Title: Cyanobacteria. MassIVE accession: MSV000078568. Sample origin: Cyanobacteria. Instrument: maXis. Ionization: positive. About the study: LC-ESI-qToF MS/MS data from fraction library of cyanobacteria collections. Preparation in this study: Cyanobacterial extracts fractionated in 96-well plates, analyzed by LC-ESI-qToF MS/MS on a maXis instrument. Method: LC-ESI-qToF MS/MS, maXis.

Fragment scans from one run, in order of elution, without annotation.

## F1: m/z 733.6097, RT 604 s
97.1030 | 4733
121.1011 | 4411
135.0012 | 4517
158.9598 | 4194
189.0892 | 5916
213.1512 | 5483
226.9484 | 10000
253.1946 | 4194
294.9304 | 4194
297.1765 | 4411
313.2684 | 6238
327.1913 | 4302
337.1066 | 4411
339.2987 | 5161
343.2208 | 6238
345.2402 | 9254
356.2871 | 4949
379.2233 | 4949
390.1476 | 5055
413.2700 | 8388
420.2210 | 5055
447.2559 | 6344
460.8757 | 4949
474.3530 | 4733
529.3867 | 4627
580.8419 | 4302
590.3864 | 4411
600.8572 | 4302
615.5060 | 4302
669.4553 | 4839
699.4937 | 4733
701.9643 | 4517
721.5168 | 4517
729.5721 | 4839
730.5546 | 4839
731.5386 | 6993

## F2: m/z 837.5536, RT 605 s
109.1107 | 632
127.0456 | 556
147.0797 | 545
213.1569 | 523
220.7807 | 512
222.1162 | 556
226.9504 | 1570
247.1263 | 589
277.1851 | 512
295.1662 | 622
299.0672 | 1112
398.1396 | 545
414.2752 | 502
441.0613 | 556
451.3715 | 709
472.1147 | 567
480.3876 | 534
491.2636 | 1733
492.2705 | 948
519.2943 | 1188
559.2766 | 589
566.8773 | 600
611.4641 | 731
612.4847 | 556
675.5289 | 578
701.4105 | 534
768.2404 | 512
769.4841 | 10000
770.4873 | 3303
771.4984 | 1658
772.5154 | 632
788.4988 | 534
791.4481 | 545
807.9968 | 676
834.5478 | 796
835.6078 | 611

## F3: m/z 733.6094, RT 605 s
167.1360 | 5809
184.0714 | 6129
226.9468 | 6291
233.1887 | 6615
252.0495 | 6777
259.2433 | 9035
263.1283 | 8227
267.1267 | 6453
290.9386 | 6615
297.2313 | 6291
305.0703 | 6615
343.2180 | 5809
344.2171 | 6129
345.2442 | 6291
375.1728 | 5809
413.2483 | 7100
430.9069 | 6129
451.3726 | 6291
461.1660 | 7262
480.5490 | 5968
520.3621 | 7100
569.2648 | 6129
573.4125 | 6291
600.4521 | 8712
601.2033 | 8388
664.4802 | 7741
669.5580 | 7424
698.4044 | 7100
698.4518 | 6291
717.5131 | 6129
718.2062 | 5968
729.4331 | 6453
730.3847 | 5968
730.4833 | 10000
730.9172 | 8227
731.4576 | 5809

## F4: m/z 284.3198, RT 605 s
126.1298 | 6668
137.9746 | 8770
156.1770 | 10000
210.2182 | 6141
216.7923 | 7194
219.2046 | 6314
227.0307 | 7541
229.2098 | 9300
236.2099 | 7371
247.2384 | 6668
268.2924 | 7018
282.2889 | 8770

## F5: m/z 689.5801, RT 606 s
91.0545 | 5184
156.0875 | 5680
226.9449 | 10000
243.9395 | 5803
259.1312 | 5061
284.2130 | 5061
307.1906 | 6048
317.8425 | 5925
319.2098 | 4445
326.1697 | 4570
331.1880 | 6912
352.8022 | 6048
359.2001 | 5311
364.0325 | 6298
413.3186 | 5680
421.4250 | 4445
430.9352 | 4939
475.3414 | 4816
491.0887 | 5925
491.9005 | 5680
555.8370 | 5061
560.3076 | 5680
603.3521 | 9263
605.3529 | 4570
617.4177 | 4939
627.3666 | 4939
636.7070 | 6421
639.4767 | 4816
642.4905 | 4816
645.2263 | 5184
649.4540 | 4693
649.5148 | 4570
669.5424 | 4570
685.7303 | 4570
687.3229 | 4570
687.4573 | 5434

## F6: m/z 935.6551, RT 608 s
165.0689 | 5299
165.1431 | 5057
169.0504 | 5057
226.9491 | 7949
277.0626 | 6382
288.9056 | 5299
310.2536 | 5418
312.2513 | 5057
321.2433 | 6140
340.2853 | 4817
347.1029 | 4938
352.1186 | 6140
355.2585 | 5299
364.1427 | 5418
393.1839 | 4817
405.1388 | 5541
407.0556 | 6140
407.1359 | 5180
411.1329 | 5299
414.2659 | 5057
439.2953 | 4817
452.3710 | 5180
498.9032 | 5057
542.4305 | 5902
657.3388 | 10000
658.3645 | 5057
681.3336 | 5180
704.2911 | 5299
717.4279 | 6140
794.5735 | 5180
799.5159 | 7464
807.5897 | 5057
843.9049 | 5299
863.6452 | 5180
885.0044 | 5180
932.6371 | 5299

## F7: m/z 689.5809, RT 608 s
79.9802 | 7498
131.0786 | 5556
158.9638 | 5833
160.9858 | 5277
177.1664 | 7498
183.0362 | 5695
189.0207 | 5833
199.1472 | 5833
227.1957 | 5695
235.1301 | 6945
236.9231 | 5138
270.9784 | 6392
293.9265 | 5138
321.1791 | 6112
327.2237 | 5556
332.8125 | 5971
334.9724 | 6112
335.2530 | 6392
355.2248 | 5000
395.1831 | 5277
413.2656 | 5277
413.3389 | 5000
430.9064 | 5138
484.8600 | 7222
485.3421 | 5418
486.8733 | 5418
490.0179 | 5695
539.1449 | 6251
555.2274 | 5556
578.3887 | 5277
650.6465 | 5277
656.4358 | 6251
676.4500 | 5695
685.5117 | 5695
686.4991 | 5138
687.4485 | 10000

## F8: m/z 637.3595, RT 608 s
139.0379 | 2060
220.0923 | 1888
226.9527 | 5925
255.2400 | 3990
283.2580 | 3218
354.6924 | 2060
356.3471 | 1845
359.2115 | 1888
362.9260 | 3949
408.3093 | 1845
430.9236 | 3133
434.2009 | 1888
435.2133 | 1803
436.2127 | 2660
463.2114 | 2918
464.2144 | 2361
475.2201 | 2146
477.2238 | 4119
478.2303 | 2833
485.3026 | 1974
536.2540 | 1803
549.2470 | 4378
561.2797 | 2918
564.2731 | 4592
565.2758 | 4292
573.3412 | 2017
578.2906 | 10000
579.2957 | 2962
580.2994 | 3004
595.3139 | 1931
602.8146 | 2361
618.5225 | 1931
619.2885 | 2833
633.4839 | 3605
634.4860 | 3048
635.4022 | 2660

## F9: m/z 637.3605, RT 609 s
216.9211 | 970
226.9506 | 2358
261.1274 | 970
283.2590 | 2492
294.9359 | 1305
362.9259 | 4583
413.2739 | 1003
430.9113 | 2875
447.2470 | 1003
450.2423 | 1673
462.2005 | 1305
463.2120 | 2308
464.2184 | 1956
477.2265 | 3193
478.2274 | 2191
503.2483 | 953
504.2473 | 2023
534.4694 | 937
535.2333 | 1003
549.2465 | 2292
550.2654 | 1338
551.2759 | 1120
559.2644 | 1706
561.2861 | 953
563.2720 | 1873
564.2695 | 1940
569.3106 | 1204
578.2873 | 10000
579.2943 | 4666
580.2938 | 1673
587.7660 | 920
633.7275 | 937
634.3426 | 1087
634.4705 | 1355
635.4301 | 1054
635.4696 | 1489

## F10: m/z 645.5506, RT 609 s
117.0879 | 3804
123.0446 | 5979
132.9809 | 5435
150.1020 | 5110
172.1118 | 3914
173.0819 | 4131
189.0616 | 4348
197.0743 | 4893
197.9749 | 4675
205.1079 | 4565
226.8987 | 3914
233.1217 | 4241
253.0962 | 6524
269.9211 | 4458
270.9749 | 4675
305.1778 | 5655
307.0475 | 4024
320.8579 | 4241
325.2035 | 4241
349.0593 | 3804
370.2015 | 4458
377.3226 | 4565
438.2987 | 4458
442.8746 | 3914
459.2874 | 4348
471.1094 | 10000
475.4149 | 6958
497.2685 | 4458
499.0362 | 3914
521.4155 | 4458
545.2795 | 6089
584.6892 | 5110
588.2843 | 5327
625.4986 | 6199
642.4287 | 4024
643.4785 | 4241

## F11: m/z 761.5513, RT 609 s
135.0057 | 6829
138.1031 | 5851
182.0761 | 5000
211.2059 | 5974
226.9493 | 10000
257.1679 | 4877
264.2656 | 5733
299.1589 | 5487
301.2587 | 6342
307.2234 | 5487
333.2045 | 6460
335.2235 | 7070
340.1713 | 5123
343.2240 | 5364
359.1773 | 5851
362.9207 | 7070
400.2984 | 4877
406.3289 | 5241
425.0685 | 4877
454.3578 | 5487
461.1657 | 6706
481.5395 | 5487
490.8636 | 5000
499.8990 | 6342
508.3390 | 4877
533.2682 | 9267
585.4497 | 6342
601.4030 | 5733
624.1854 | 6096
635.8934 | 5123
665.4086 | 5487
748.7731 | 5487
752.3059 | 5000
758.5715 | 7193
758.6531 | 5123
759.4417 | 8171

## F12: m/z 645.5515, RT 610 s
122.0917 | 4183
151.0713 | 3728
170.9910 | 4910
172.1117 | 3728
191.0284 | 3911
207.1047 | 4820
209.1344 | 4455
216.9209 | 4545
235.1273 | 10000
254.1196 | 5637
261.1465 | 4273
263.1640 | 3911
266.0119 | 4090
301.2205 | 4001
311.9238 | 4455
312.0398 | 5000
330.1924 | 4183
335.2451 | 4366
362.9274 | 4455
421.2366 | 5455
425.8767 | 4001
439.8662 | 3728
471.1037 | 4273
473.1053 | 4638
474.1115 | 4183
511.9252 | 4001
516.3743 | 5183
560.4435 | 3911
593.3094 | 5637
611.4188 | 4820
615.8801 | 4273
642.4260 | 7271
642.9402 | 5365
643.3487 | 6002
643.4349 | 4910
643.5107 | 5548

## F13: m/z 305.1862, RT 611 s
135.0842 | 10000
164.1470 | 6898
212.2366 | 6380
239.9833 | 7759
303.1023 | 6205
303.1425 | 4139

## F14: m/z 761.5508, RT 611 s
164.9178 | 4167
211.1248 | 4583
213.1566 | 4167
218.0126 | 4377
228.1832 | 5417
228.9625 | 4690
241.1932 | 5000
269.1793 | 5313
270.2807 | 4063
278.2525 | 4377
279.1960 | 4274
294.1785 | 5000
300.2921 | 4167
310.1795 | 4793
335.2743 | 5417
346.2280 | 4480
382.1540 | 4063
383.2012 | 5313
401.8842 | 4063
403.2697 | 4274
405.2943 | 5000
420.8854 | 4167
427.2806 | 4167
430.1295 | 4480
477.2517 | 4274
483.0949 | 4897
531.3176 | 4897
533.2723 | 10000
535.2828 | 4480
559.4358 | 4274
560.8582 | 4583
676.1384 | 4274
702.4692 | 4583
702.8385 | 4167
757.5083 | 4063
759.4879 | 5833

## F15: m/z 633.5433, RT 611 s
158.9617 | 4580
179.0384 | 3017
191.8930 | 2738
226.9529 | 10000
287.1928 | 2793
309.1920 | 2402
316.2299 | 2458
333.2514 | 3351
334.2562 | 3017
350.2087 | 2625
362.9221 | 7373
371.1705 | 2402
409.1736 | 2849
430.9126 | 5922
434.3232 | 2681
463.2085 | 5140
477.2279 | 2849
478.2332 | 2458
498.8980 | 6535
503.2500 | 4133
535.6151 | 2849
537.2249 | 2458
538.2526 | 2849
562.3484 | 2513
563.2625 | 2458
563.3729 | 2513
566.1702 | 2458
566.3809 | 2513
577.2816 | 4469
578.2932 | 8488
579.2897 | 4358
591.3091 | 2570
593.3966 | 3184
623.2555 | 2513
631.4548 | 2625
631.4933 | 2681

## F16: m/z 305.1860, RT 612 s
91.0544 | 4751
107.0830 | 4652
158.0876 | 4555
159.1402 | 4555
212.2366 | 3961
238.9054 | 3564
285.0253 | 3762
303.1078 | 5246
303.1377 | 10000
303.1738 | 4356
303.1994 | 3862

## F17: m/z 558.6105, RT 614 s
97.0989 | 6613
137.0901 | 9492
155.9532 | 7969
182.9957 | 6780
216.9212 | 5935
217.0795 | 7121
229.1615 | 10000
239.2104 | 8985
265.9570 | 7969
269.1241 | 6102
281.2183 | 8644
284.2700 | 6443
307.0999 | 7462
315.2295 | 6443
329.2419 | 7121
347.1843 | 6273
371.2360 | 9325
381.4001 | 6102
418.3991 | 6613
421.8784 | 6102
450.2400 | 7121
456.7619 | 6780
503.4112 | 7803
517.2298 | 7969
540.4484 | 7121
554.3927 | 7803
555.3571 | 7288
555.4427 | 5935
555.5874 | 5595
556.3858 | 8985
556.4266 | 6951

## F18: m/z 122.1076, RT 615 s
65.9538 | 1605
83.9142 | 2117
92.0446 | 1533
94.0621 | 1715
103.9574 | 1897
105.9525 | 1168
106.0652 | 4595
107.0718 | 10000
108.0675 | 1715
120.0838 | 2298

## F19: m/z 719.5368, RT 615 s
101.0204 | 2513
145.0641 | 2513
158.9621 | 2103
207.1021 | 2615
209.1116 | 2205
226.9518 | 4515
243.9369 | 2257
249.9120 | 2513
265.9570 | 2257
285.0657 | 2154
294.9370 | 2360
319.1955 | 2154
323.2149 | 2667
335.2710 | 2154
373.2979 | 2462
388.8434 | 3130
399.2123 | 2513
429.2472 | 2308
430.9021 | 2308
441.2439 | 10000
443.2538 | 2770
447.9003 | 4103
448.9176 | 2513
465.2131 | 2513
488.8949 | 2360
496.3016 | 2360
503.4336 | 2205
516.9372 | 2205
519.2932 | 3179
583.8860 | 2205
587.3147 | 2154
715.4288 | 2922
715.5206 | 2922
715.6164 | 2205
716.3299 | 2308
716.5217 | 2308

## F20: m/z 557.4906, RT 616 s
91.0583 | 5911
122.1061 | 5481
125.0015 | 4407
130.1643 | 4301
151.1155 | 5375
156.1024 | 3869
197.1191 | 4192
200.9484 | 4192
203.1292 | 5481
239.1796 | 4516
282.8894 | 4407
329.1703 | 4837
345.2072 | 5052
424.8758 | 5266
428.2501 | 4301
440.2258 | 4837
447.1967 | 3978
474.3744 | 4301
480.5445 | 4622
487.7825 | 4731
504.6667 | 4946
513.4669 | 3978
518.2352 | 3869
520.8297 | 3978
536.5003 | 4192
540.4578 | 3978
553.2127 | 4407
554.3661 | 6237
554.4350 | 4407
554.4769 | 3869
554.8737 | 10000
555.2968 | 4192
555.3600 | 4731
555.3972 | 4407
555.5836 | 4192
555.8760 | 4301

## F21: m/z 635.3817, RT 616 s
157.1184 | 637
158.9636 | 1979
178.0946 | 732
187.1403 | 677
226.9535 | 1517
275.0489 | 704
285.2271 | 637
362.9253 | 2046
431.9278 | 759
447.2241 | 1097
450.2528 | 623
459.2159 | 1030
460.2161 | 962
461.2328 | 1450
462.2291 | 623
487.2505 | 881
499.1697 | 651
504.2466 | 623
506.2640 | 637
515.2430 | 1179
534.2596 | 840
535.2980 | 813
546.2468 | 651
561.2838 | 3210
562.2853 | 1544
563.2905 | 2546
564.3104 | 922
570.3264 | 651
589.2807 | 962
593.3101 | 1246
598.9169 | 786
607.2885 | 826
608.2960 | 1735
632.4792 | 786
633.3308 | 664
633.4747 | 10000

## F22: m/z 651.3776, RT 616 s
167.0151 | 1827
194.1259 | 1561
211.0961 | 1728
226.8928 | 1528
226.9505 | 2059
235.1242 | 2325
237.1466 | 1495
313.2964 | 1561
315.2013 | 1495
319.2237 | 1627
328.1133 | 1960
371.1595 | 1761
446.2923 | 1728
446.8811 | 1495
449.2283 | 1627
460.2092 | 1528
477.2169 | 3255
478.2330 | 1827
479.2367 | 2026
504.2422 | 1827
505.2473 | 1761
549.2504 | 1561
559.2714 | 1495
561.2852 | 3821
562.2986 | 3654
562.6790 | 1761
564.2734 | 1993
578.2884 | 10000
579.2892 | 4552
580.2899 | 2026
603.5377 | 1728
607.3261 | 1695
634.3090 | 2226
637.5457 | 1594
648.4885 | 1993
649.4362 | 2259

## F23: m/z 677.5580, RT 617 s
121.0660 | 7694
129.9850 | 6922
135.0751 | 8769
156.9813 | 7694
158.9722 | 9384
184.8931 | 6614
203.0725 | 8153
213.1597 | 5848
221.9768 | 7230
241.1039 | 6307
244.1260 | 5999
247.2014 | 6614
270.9750 | 6922
279.1465 | 5999
281.2250 | 8002
287.1460 | 6307
294.2130 | 5999
320.8652 | 6156
372.6561 | 6771
433.1771 | 6307
441.2075 | 7387
456.8344 | 7079
464.3637 | 6614
469.9422 | 6307
475.1331 | 7387
487.2859 | 5848
503.1971 | 6463
522.2521 | 6307
533.3200 | 7387
584.3190 | 7230
640.4382 | 6307
656.8078 | 8310
674.2856 | 5999
674.5430 | 6771
675.3270 | 10000
675.3719 | 6922

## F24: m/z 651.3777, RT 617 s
185.0446 | 1096
226.9500 | 2558
235.1288 | 2273
243.9457 | 1096
362.9194 | 1116
366.2379 | 1096
430.9128 | 1705
447.9102 | 1502
463.2165 | 2495
473.2351 | 1421
477.2270 | 1866
478.2370 | 1258
479.2331 | 1177
503.2997 | 1136
509.7086 | 1237
521.2748 | 1237
549.2582 | 1684
550.2529 | 1157
551.2855 | 1461
561.2886 | 3592
562.2813 | 1157
564.2717 | 2353
566.2774 | 1197
577.2818 | 1806
578.2861 | 10000
579.2890 | 4017
580.4449 | 2192
581.3260 | 1339
581.4622 | 1177
589.7141 | 1096
607.3276 | 1258
623.2883 | 2800
624.2725 | 1258
632.7512 | 1157
647.5175 | 2922
649.4427 | 2415

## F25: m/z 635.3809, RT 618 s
158.9655 | 803
171.0612 | 457
226.9474 | 2317
261.0406 | 457
314.1670 | 457
328.2310 | 620
339.2142 | 549
362.9234 | 2786
363.9380 | 468
428.8763 | 468
430.9135 | 1799
460.2263 | 498
498.9062 | 996
499.9125 | 589
502.0371 | 559
502.2601 | 518
505.3778 | 518
515.2496 | 955
540.7307 | 529
547.2844 | 589
551.3281 | 498
561.2843 | 3567
562.2916 | 1148
563.3009 | 793
564.3047 | 772
564.4226 | 498
565.2550 | 488
569.3210 | 712
569.4499 | 742
590.4150 | 468
607.3048 | 1464
609.0452 | 468
621.3599 | 610
632.4913 | 620
633.3763 | 712
633.4706 | 10000

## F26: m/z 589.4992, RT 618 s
135.0797 | 4537
142.0586 | 4259
156.0949 | 3333
158.9597 | 3517
242.2826 | 3888
243.1199 | 4167
254.1421 | 3612
263.1315 | 4629
270.9750 | 5000
276.0928 | 5000
308.1714 | 4075
310.1414 | 3704
316.1100 | 3425
320.8545 | 3612
332.2318 | 4075
355.2959 | 3888
364.1729 | 3612
381.2331 | 3888
400.8920 | 3425
411.3951 | 4167
419.2749 | 3796
453.8856 | 3425
463.2979 | 3980
472.9105 | 4167
524.3416 | 4537
525.2901 | 10000
551.3327 | 4259
554.3647 | 4351
554.8604 | 4075
555.3913 | 5371
555.5320 | 3425
558.4532 | 4629
575.4919 | 3425
586.4264 | 3888
586.5747 | 4167
587.4186 | 10000

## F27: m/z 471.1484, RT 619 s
47.9254 | 462
116.0543 | 1019
172.1163 | 1884
173.1185 | 427
197.9833 | 687
200.9542 | 580
207.0963 | 427
236.0385 | 616
258.0206 | 427
265.9771 | 592
266.9672 | 427
269.0326 | 439
286.0341 | 616
306.8278 | 415
307.1835 | 439
325.1245 | 663
337.1391 | 521
389.2672 | 616
397.1513 | 450
403.0183 | 462
403.3180 | 486
411.3020 | 486
427.2821 | 462
428.2878 | 474
451.4272 | 450
468.2007 | 569
468.3386 | 415
469.2576 | 521
469.2703 | 486
469.2995 | 1362
469.3845 | 10000

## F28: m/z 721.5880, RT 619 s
119.0838 | 3217
135.0034 | 2399
147.0783 | 2690
158.9606 | 4329
173.0766 | 2865
177.0550 | 2983
188.0833 | 3333
200.8693 | 2808
204.1116 | 3274
205.1364 | 2808
226.9457 | 2399
241.9697 | 2690
242.9240 | 2399
245.1156 | 2456
253.1563 | 2456
263.0797 | 3217
277.1915 | 2456
285.2404 | 2983
317.2111 | 2865
414.2737 | 2690
442.2403 | 4561
442.2738 | 3099
447.9110 | 4036
449.8994 | 2808
492.2710 | 2574
520.2982 | 2515
532.8925 | 2456
545.2238 | 2749
583.8762 | 4095
588.4918 | 2456
650.4480 | 2456
684.4538 | 2633
698.7721 | 2399
705.4862 | 4388
719.4695 | 10000
719.5657 | 2574

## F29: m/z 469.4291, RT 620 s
116.0508 | 9599
129.9872 | 5100
147.0482 | 5100
172.1162 | 4800
174.1170 | 3600
181.0465 | 3998
197.9749 | 4900
221.0882 | 4900
226.9500 | 4599
265.9592 | 9098
268.9738 | 3998
282.2437 | 3898
286.0298 | 5000
329.2496 | 3700
381.1436 | 5000
402.9504 | 4199
404.4258 | 4299
405.1184 | 5301
420.2614 | 7099
427.2809 | 10000
428.2841 | 6598
451.1567 | 4098
464.3249 | 3700
465.8355 | 4499
466.3038 | 4699
466.5333 | 4199
466.7465 | 5000
466.8155 | 3898
467.2153 | 3898
467.2574 | 4699
467.3185 | 4098
467.3916 | 4299

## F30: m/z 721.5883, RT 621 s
123.0424 | 3475
149.1283 | 2865
158.9616 | 3108
181.0813 | 2621
204.1122 | 3048
226.9498 | 2744
236.0996 | 3169
243.0823 | 2560
243.9384 | 3656
245.1157 | 2681
247.8274 | 2500
277.1451 | 3535
286.2496 | 2925
291.2338 | 2560
314.8551 | 2744
317.1580 | 3169
318.2056 | 3108
324.0526 | 3231
325.1819 | 2500
379.9208 | 3962
402.9424 | 3108
422.2668 | 3048
441.2544 | 4938
447.8760 | 2681
465.3932 | 3231
582.8477 | 2621
586.1818 | 2804
651.4634 | 3231
680.4977 | 2681
688.9124 | 2500
705.5139 | 2681
717.1129 | 2500
718.4937 | 2621
718.5291 | 2560
718.8085 | 2804
719.4672 | 10000

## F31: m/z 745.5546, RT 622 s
107.0851 | 1714
127.0398 | 2156
131.0808 | 1350
145.0498 | 2156
173.0846 | 1505
177.0869 | 1194
180.0626 | 1532
190.1249 | 1194
191.1788 | 1714
203.0556 | 1272
215.1721 | 1272
226.9574 | 2416
239.1674 | 1169
243.0825 | 1765
244.2131 | 1194
261.2208 | 2207
271.0788 | 1765
283.2243 | 5141
307.7105 | 1921
335.2628 | 1194
347.2697 | 1350
352.1633 | 1324
362.9259 | 1377
430.9322 | 1246
467.2625 | 10000
468.2634 | 4517
470.9350 | 1350
498.9964 | 1454
519.2911 | 7320
540.9252 | 1221
541.9346 | 1246
647.3713 | 1402
742.5267 | 1558
742.5869 | 1896
743.4363 | 2337
743.5469 | 2363

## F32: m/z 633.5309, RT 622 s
110.0334 | 1561
111.0377 | 1632
142.0599 | 3300
158.9634 | 6099
169.0814 | 2021
207.1165 | 1880
218.0717 | 1561
226.9516 | 10000
240.1398 | 1667
259.1087 | 1490
294.9335 | 1632
328.2313 | 2731
345.2331 | 1774
362.9268 | 6313
381.1982 | 1951
417.2197 | 1809
417.2766 | 1632
430.9179 | 4683
435.2232 | 1525
444.9901 | 1561
498.9094 | 2874
519.4183 | 1525
521.2748 | 1667
555.2084 | 1809
561.2900 | 3015
569.3162 | 2235
585.4596 | 1632
598.3820 | 1561
600.4667 | 1525
617.4319 | 1525
629.4977 | 1809
630.4729 | 1880
630.5416 | 2164
631.2809 | 1632
631.3683 | 1774
631.4657 | 3122

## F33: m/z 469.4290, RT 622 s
116.0511 | 6069
116.0673 | 3379
121.0682 | 3791
130.0168 | 2897
172.1137 | 10000
192.0597 | 2828
207.0993 | 3516
208.0856 | 2413
219.1397 | 4000
225.1785 | 2619
226.9527 | 2757
233.1826 | 3172
252.8874 | 2482
257.8866 | 2966
265.9554 | 6619
266.0123 | 2966
266.9641 | 2688
298.9870 | 2757
316.1525 | 2757
332.9395 | 2897
337.1356 | 2551
338.1448 | 2757
377.7055 | 2966
387.3146 | 2897
389.3695 | 2757
395.1592 | 3791
421.3515 | 2619
427.2730 | 4619
466.3127 | 4069
466.5337 | 4344
466.8285 | 3723
467.2123 | 2482
467.3102 | 2828
467.3446 | 3241
467.4263 | 2828
467.5251 | 2966

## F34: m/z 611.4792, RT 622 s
136.1063 | 4349
173.1500 | 5871
225.1158 | 6088
229.1585 | 5000
271.2142 | 4456
284.9079 | 5978
286.0309 | 5327
296.1961 | 5217
311.2042 | 5000
329.2137 | 8478
330.2327 | 4349
333.2474 | 4673
336.9310 | 4783
337.1320 | 4566
343.2320 | 5544
417.3051 | 4893
442.8686 | 4239
459.3217 | 4132
473.8545 | 4349
477.1436 | 4783
485.3507 | 5327
514.4529 | 5978
525.2807 | 10000
545.2938 | 4239
549.5213 | 4456
568.4341 | 5217
571.6127 | 4893
572.3075 | 4239
576.3797 | 5327
592.6463 | 4566
593.4653 | 4456
600.9495 | 5000
606.3227 | 4456
609.2721 | 7934
609.4637 | 4783
609.9519 | 7176

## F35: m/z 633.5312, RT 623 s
127.0411 | 1729
129.9895 | 1830
150.1255 | 3187
155.0698 | 1661
215.0904 | 1593
226.9509 | 8237
227.9551 | 1695
239.0689 | 2237
243.1148 | 1661
294.9394 | 1864
328.2357 | 3356
343.2799 | 2000
362.9301 | 8472
366.1389 | 1593
430.9139 | 10000
451.9942 | 1661
490.2248 | 1526
491.2754 | 1526
498.9023 | 4644
508.3303 | 1729
532.3463 | 1729
556.9119 | 1492
561.3039 | 1830
563.3320 | 1492
567.3434 | 1661
569.3126 | 2373
573.8843 | 1627
587.2980 | 1492
608.7654 | 1695
611.9167 | 1560
617.4276 | 1661
629.7687 | 1932
630.8492 | 1899
630.9521 | 1729
631.4604 | 2814
631.5113 | 2441

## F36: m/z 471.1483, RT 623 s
116.0520 | 579
117.0621 | 749
123.1219 | 488
124.9503 | 477
128.1425 | 477
129.9923 | 681
134.9988 | 545
153.0888 | 443
172.1127 | 1146
173.1174 | 545
184.8931 | 545
192.0627 | 1611
200.9541 | 749
217.1059 | 670
226.9527 | 533
242.1185 | 477
265.9603 | 443
270.0455 | 500
283.1740 | 545
299.1729 | 431
319.2987 | 522
336.9247 | 874
343.1619 | 431
395.1711 | 431
397.1634 | 420
408.2368 | 579
427.2827 | 1793
428.3078 | 522
429.2473 | 477
430.9311 | 431
453.2898 | 431
468.7954 | 533
469.2950 | 897
469.3830 | 10000
469.4463 | 443
469.5023 | 533

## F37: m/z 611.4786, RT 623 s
122.0973 | 9468
132.9879 | 4786
150.1264 | 4682
159.1153 | 4682
160.1159 | 4895
173.1500 | 5000
183.1142 | 4682
184.8822 | 4682
190.1276 | 5318
225.1695 | 5851
226.9450 | 7129
226.9737 | 4682
243.1135 | 5105
251.1278 | 4682
253.0457 | 5318
255.0312 | 5637
270.1992 | 4572
270.9741 | 10000
307.2639 | 4682
313.2002 | 5105
324.2390 | 4468
394.2104 | 4572
401.2746 | 4682
451.2330 | 5423
485.3464 | 7766
507.2495 | 5000
520.2849 | 4468
540.8048 | 4468
546.3119 | 4682
553.3298 | 5105
565.0185 | 5746
576.3885 | 4895
576.5571 | 5532
609.4122 | 9040
609.9492 | 5318

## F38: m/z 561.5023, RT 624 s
158.9697 | 3072
167.0383 | 3399
226.9548 | 4510
261.2219 | 4117
267.2080 | 2941
284.2309 | 6537
286.9471 | 2941
289.2664 | 3660
317.2432 | 3006
335.2588 | 7648
433.2028 | 3856
435.2490 | 4249
447.2192 | 7187
451.3472 | 4053
461.2303 | 4314
463.2418 | 3268
487.4222 | 3594
490.2556 | 2941
495.0568 | 3333
499.3121 | 3072
503.7865 | 3006
507.2833 | 4771
515.3497 | 3006
517.2513 | 3268
534.2681 | 3006
535.2687 | 7187
536.2645 | 4510
543.4432 | 7777
544.4435 | 3792
547.2806 | 3529
557.4755 | 3006
558.4473 | 6730
558.5573 | 10000
559.3129 | 3399
559.4327 | 3985
559.5676 | 8628

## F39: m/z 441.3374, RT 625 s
205.0995 | 3661
217.0913 | 3125
258.0400 | 3215
279.9850 | 3661
290.1279 | 4912
293.2172 | 4733
306.8873 | 4108
321.1683 | 5446
329.1415 | 3215
362.3448 | 4108
371.1579 | 7593
372.1624 | 3572
375.6818 | 3484
385.2340 | 5717
386.2658 | 3572
391.1937 | 3841
403.2064 | 4824
423.2531 | 3305
438.0907 | 3394
438.2351 | 10000
438.7991 | 6163
439.2369 | 7143
439.2828 | 6072

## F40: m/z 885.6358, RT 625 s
158.9597 | 2621
172.1142 | 3110
212.2050 | 2745
226.9534 | 2987
254.1707 | 2745
285.2574 | 3232
363.2091 | 2439
373.2365 | 2439
383.1511 | 2805
389.2557 | 2684
430.9161 | 3110
438.2865 | 2561
455.3088 | 2500
473.0928 | 7563
473.2050 | 2621
480.5404 | 2866
515.3220 | 2500
515.8823 | 2379
534.3270 | 2621
561.3162 | 2439
583.9103 | 2379
611.2721 | 3232
614.0403 | 3232
631.3229 | 10000
631.4506 | 2805
659.3888 | 2745
662.3992 | 2805
745.4821 | 3658
746.4799 | 5063
815.5253 | 4450
845.6515 | 2439
870.7651 | 2439
881.6369 | 3537
882.5402 | 2561
882.6416 | 3842
883.7726 | 2805
